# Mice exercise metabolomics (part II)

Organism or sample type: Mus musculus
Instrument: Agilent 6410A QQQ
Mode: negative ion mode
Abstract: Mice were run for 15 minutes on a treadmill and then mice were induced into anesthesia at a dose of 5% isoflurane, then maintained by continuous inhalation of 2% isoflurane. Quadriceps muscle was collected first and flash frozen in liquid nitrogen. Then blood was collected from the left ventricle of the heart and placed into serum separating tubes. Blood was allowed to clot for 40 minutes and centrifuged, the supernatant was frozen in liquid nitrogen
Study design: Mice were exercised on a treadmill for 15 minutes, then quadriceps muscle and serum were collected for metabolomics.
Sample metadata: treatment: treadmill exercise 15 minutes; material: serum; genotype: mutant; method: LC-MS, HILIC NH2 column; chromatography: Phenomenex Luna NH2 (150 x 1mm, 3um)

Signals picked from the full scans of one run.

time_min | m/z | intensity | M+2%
15.49 | 285.098 | 8.4e2 | -
15.49 | 357.227 | 8.3e2 | -
15.51 | 343.214 | 2.0e3 | -
15.52 | 346.032 | 1.2e3 | -
15.52 | 115.079 | 1.1e3 | -
15.52 | 171.142 | 9.3e2 | -
15.54 | 389.184 | 3.7e3 | -
15.54 | 489.280 | 1.4e3 | -
15.54 | 331.107 | 9.4e2 | -
15.54 | 472.258 | 8.6e2 | -
15.56 | 315.186 | 2.4e3 | -
15.56 | 156.915 | 8.4e2 | -
15.57 | 375.170 | 2.3e3 | -
15.57 | 250.984 | 1.3e3 | -
15.57 | 272.093 | 1.2e3 | -
15.57 | 417.971 | 1.0e3 | -
15.59 | 361.157 | 1.2e3 | -
15.59 | 288.913 | 1.1e3 | -
15.59 | 256.242 | 8.2e2 | -
15.61 | 331.112 | 1.3e3 | -
15.62 | 210.933 | 2.1e3 | -
15.66 | 195.812 | 2.0e3 | -
15.67 | 154.947 | 3.1e3 | -
15.67 | 261.064 | 1.6e3 | -
15.67 | 333.116 | 9.0e2 | -
15.69 | 307.080 | 2.3e3 | -
15.69 | 285.103 | 1.1e3 | -
15.69 | 318.078 | 8.1e2 | -
15.71 | 210.931 | 2.2e3 | -
15.71 | 138.942 | 1.4e3 | -
15.71 | 136.935 | 1.1e3 | -
15.71 | 115.077 | 1.0e3 | -
15.71 | 116.930 | 8.1e2 | -
15.72 | 220.889 | 1.5e3 | -
15.72 | 304.062 | 8.7e2 | -
15.74 | 259.124 | 2.1e3 | -
15.74 | 245.112 | 1.6e3 | -
15.74 | 307.135 | 9.7e2 | -
15.76 | 248.045 | 1.4e3 | -
15.76 | 513.299 | 9.6e2 | -
